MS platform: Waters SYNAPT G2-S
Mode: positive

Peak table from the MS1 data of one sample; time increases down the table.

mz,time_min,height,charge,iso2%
325.212,3.01,2.2e2,-,-
139.123,3.01,2.4e2,-,-
209.915,3.01,2.5e2,-,-
463.244,3.01,1.6e2,-,-
159.970,3.01,1.4e2,-,-
179.035,3.02,1.9e2,-,-
421.234,3.02,1.3e2,-,-
331.214,3.02,2.7e2,-,-
171.150,3.02,1.8e2,-,-
240.230,3.03,2.9e2,-,-
448.252,3.03,2.0e2,-,-
147.010,3.05,1.7e2,-,-
154.978,3.06,1.9e2,-,-
301.284,3.06,2.8e2,-,-
446.262,3.06,2.0e2,-,-
104.993,3.06,1.5e2,-,-
153.138,3.06,1.4e2,-,-
150.112,3.07,1.9e2,-,-
269.964,3.07,2.4e2,-,-
159.969,3.07,1.7e2,-,-
634.314,3.07,1.4e2,-,-
448.257,3.09,2.0e2,-,-
143.017,3.09,1.4e2,-,-
267.966,3.09,2.0e2,-,-
205.162,3.09,1.4e2,-,-
194.118,3.09,2.4e2,-,-
111.984,3.10,2.6e2,-,-
492.285,3.10,1.9e2,-,-
209.914,3.11,1.8e2,-,-
187.126,3.11,1.3e2,-,-
448.254,3.12,2.1e2,-,-
171.112,3.12,1.8e2,-,-
267.969,3.12,2.5e2,-,-
252.939,3.12,1.5e2,-,-
279.093,3.13,2.6e2,-,-
388.178,3.13,1.5e2,-,-
211.912,3.13,1.3e2,-,-
180.978,3.16,1.7e2,-,-
147.010,3.16,1.4e2,-,-
159.970,3.17,1.8e2,-,-
279.095,3.17,1.6e2,-,-
59.061,3.18,2.1e2,-,-
325.213,3.18,1.5e2,-,-
256.964,3.18,2.0e2,-,-
171.149,3.19,2.2e2,-,-
240.232,3.19,2.6e2,-,-
187.127,3.19,1.8e2,-,-
59.061,3.20,2.1e2,-,-
477.261,3.20,1.5e2,-,-
150.112,3.20,2.1e2,-,-
194.117,3.21,2.0e2,-,-
262.979,3.21,1.4e2,-,-
301.284,3.22,1.6e2,-,-
492.276,3.23,1.9e2,1,-
59.061,3.24,2.2e2,-,-
388.177,3.24,1.6e2,-,-
199.182,3.24,2.4e2,-,-
175.625,3.25,1.6e2,-,-
308.709,3.26,1.5e2,-,-
267.968,3.26,1.5e2,-,-
129.102,3.26,2.1e2,-,-
333.146,3.26,1.4e2,-,-
325.210,3.27,2.1e2,-,-
179.035,3.28,2.0e2,-,-
272.935,3.28,1.5e2,-,-
447.268,3.28,1.5e2,-,-
139.123,3.30,2.0e2,-,-
199.181,3.30,1.8e2,-,-
136.061,3.31,1.4e2,-,-
448.253,3.31,2.7e2,-,-
171.150,3.32,1.8e2,-,-
252.939,3.32,1.4e2,-,-
205.162,3.33,2.3e2,-,-
279.092,3.33,2.0e2,-,-
194.117,3.33,1.3e2,-,-
179.035,3.33,1.3e2,-,-
59.061,3.34,2.1e2,-,-
256.964,3.34,1.7e2,-,-
244.644,3.34,1.5e2,-,-
269.965,3.35,1.8e2,-,-
492.280,3.35,2.9e2,-,-
171.113,3.38,1.9e2,-,-
240.231,3.38,2.2e2,-,-
171.149,3.39,1.8e2,-,-
343.224,3.39,1.3e2,-,-
291.134,3.39,2.3e2,-,-
129.102,3.39,1.8e2,-,-
477.259,3.39,1.7e2,-,-
558.320,3.40,1.4e2,-,-
59.060,3.43,2.0e2,-,-
448.255,3.43,2.0e2,-,-
513.308,3.43,1.4e2,-,-
492.280,3.44,1.7e2,-,-
361.179,3.45,1.7e2,-,-
194.114,3.45,1.5e2,-,-
514.290,3.45,1.4e2,-,-
124.024,3.45,1.3e2,-,-
274.177,3.45,1.5e2,-,-
449.256,3.46,1.4e2,-,-
175.985,3.46,1.5e2,-,-
